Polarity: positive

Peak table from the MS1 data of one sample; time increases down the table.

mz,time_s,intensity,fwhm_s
522.498,896,5.7e1,18
113.014,896,4.1e1,19
512.516,896,3.7e1,4
101.014,896,1.8e1,4
494.475,896,4.3e1,5
580.571,896,4.2e1,13
144.979,896,4.0e1,9
526.523,896,2.9e1,6
630.591,896,2.6e1,6
558.509,896,2.5e1,4
586.531,896,2.1e1,7
629.593,896,1.3e1,5
618.604,897,3.7e1,4
600.419,897,1.3e1,5
113.512,897,1.1e1,7
223.988,897,5.0e1,5
607.595,897,2.3e1,11
680.701,897,1.7e1,2
570.584,897,1.5e1,6
542.567,897,1.3e1,3
638.544,897,1.1e1,4
141.984,898,5.8e1,4
480.447,898,4.2e1,4
115.967,898,3.6e1,4
567.565,898,2.1e1,5
621.618,898,1.9e1,5
103.957,898,1.2e1,5
608.611,898,5.1e1,8
480.458,898,4.5e1,9
568.564,898,4.1e1,5
594.589,898,4.1e1,8
632.618,898,3.6e1,6
582.595,898,3.1e1,5
530.465,898,2.9e1,3
456.454,898,2.2e1,6
569.576,898,2.1e1,4
495.479,898,2.1e1,3
487.349,898,1.1e1,9
564.547,899,5.1e1,18
590.563,899,4.1e1,8
468.454,899,3.5e1,19
512.511,899,3.3e1,6
224.992,899,1.1e1,6
506.461,899,5.2e1,8
594.582,899,4.9e1,4
145.953,899,4.6e1,7
592.581,899,4.3e1,7
245.880,899,4.0e1,9
636.631,899,3.2e1,5
165.991,899,3.1e1,5
638.644,899,2.7e1,3
554.556,900,4.3e1,5
602.559,900,3.0e1,5
614.565,900,3.0e1,7
478.440,900,2.9e1,6
676.674,900,1.8e1,4
157.085,900,3.7e1,14
138.975,900,3.6e1,4
494.463,901,6.0e1,5
522.504,901,4.8e1,4
157.081,901,3.6e1,5
563.540,901,2.9e1,6
652.654,901,2.1e1,5
666.667,901,2.1e1,3
637.642,901,2.1e1,4
593.576,901,2.9e1,9
241.885,901,2.7e1,13
663.641,901,1.9e1,5
566.555,902,5.2e1,6
576.550,902,4.4e1,5
482.476,902,4.3e1,3
539.533,902,2.6e1,5
714.691,902,1.0e1,4
707.481,902,9.1e0,5
550.523,902,5.7e1,4
284.909,902,3.0e1,17
644.605,902,2.6e1,7
651.669,902,2.0e1,4
640.573,902,1.5e1,4
496.488,903,4.8e1,6
492.452,903,3.6e1,22
504.455,903,2.2e1,4
541.554,903,1.6e1,4
705.707,903,9.1e0,5
526.527,903,4.4e1,7
482.466,903,4.3e1,5
507.271,903,3.8e1,3
137.964,903,1.9e1,4
520.486,904,5.2e1,10
631.596,904,2.4e1,7
611.632,904,2.0e1,10
546.503,904,5.4e1,6
144.982,904,5.3e1,7
564.549,904,5.3e1,5
632.606,904,3.9e1,8
165.988,904,3.9e1,4
138.978,904,2.7e1,4
466.435,904,2.6e1,7
573.510,904,1.4e1,5
494.775,904,1.3e1,3
683.595,904,9.1e0,6
594.593,905,4.7e1,6
588.541,905,3.4e1,5
499.509,905,1.8e1,8
682.644,905,1.3e1,4
613.549,905,1.0e1,4
735.454,905,4.7e1,7
484.486,905,3.4e1,5
313.906,905,2.4e1,5
125.968,905,1.5e1,7
102.508,905,1.2e1,10
167.986,905,1.2e1,5
514.539,906,1.5e1,3
708.730,906,1.4e1,3
548.511,906,5.7e1,3
606.588,906,5.1e1,4
630.590,906,3.3e1,7
507.264,906,2.5e1,4
621.624,906,2.5e1,4
603.550,906,1.7e1,6
469.457,906,1.4e1,5
571.597,906,1.1e1,4
604.572,907,4.6e1,10
482.460,907,4.3e1,5
646.627,907,3.7e1,8
572.525,907,2.9e1,6
605.584,907,2.3e1,8
506.471,907,4.6e1,9
142.991,907,4.5e1,18
646.617,907,3.7e1,9
284.914,907,2.9e1,8
510.499,908,6.2e1,11
144.982,908,5.7e1,4
664.661,908,3.7e1,7
528.532,908,2.0e1,5
165.991,908,4.2e1,5
549.520,908,4.1e1,6
245.878,908,2.9e1,5
554.431,908,2.8e1,5
100.958,908,2.5e1,10
137.964,908,2.2e1,5
274.898,908,1.1e1,5
574.528,909,5.7e1,14
590.567,909,4.8e1,8
523.505,909,3.7e1,12
110.018,909,3.7e1,16
143.068,909,2.3e1,12
595.604,909,2.2e1,4
486.485,909,1.1e1,4
564.536,909,6.0e1,8
492.454,909,3.9e1,5
650.647,909,3.6e1,14
674.663,909,3.4e1,7
544.493,909,2.9e1,6
559.382,909,2.2e1,4
136.023,909,1.4e1,5
608.607,910,5.1e1,9
157.081,910,4.7e1,8
532.484,910,4.3e1,11
138.974,910,3.7e1,8
554.553,910,3.7e1,4
530.466,910,2.9e1,8
113.962,910,2.5e1,12
691.673,910,2.2e1,4
704.684,910,1.9e1,6
113.517,910,1.6e1,11
673.651,910,1.4e1,4
101.071,910,4.8e1,12
577.547,910,3.0e1,5
114.015,910,3.0e1,10
539.540,910,3.0e1,5
561.517,910,2.8e1,3
635.620,910,2.4e1,6
637.647,910,2.0e1,2
677.664,910,1.8e1,16
454.420,910,1.7e1,3
154.970,910,1.6e1,5
338.331,910,1.3e1,4
712.675,910,1.2e1,5
494.467,911,5.5e1,13
616.577,911,4.5e1,13
480.447,911,3.8e1,5
146.978,911,3.0e1,12
165.987,911,4.0e1,3
565.537,911,3.2e1,5
468.459,911,3.1e1,5
567.564,911,2.7e1,3
672.632,911,2.5e1,5
442.439,911,1.5e1,4
313.910,912,2.7e1,4
117.961,912,2.6e1,22
143.072,912,2.6e1,5
284.907,912,2.5e1,5
688.672,912,2.1e1,10
693.696,912,1.1e1,14
622.611,912,6.5e1,6
546.492,912,5.3e1,7
602.563,912,4.1e1,6
605.579,912,2.8e1,6
510.387,912,1.6e1,6
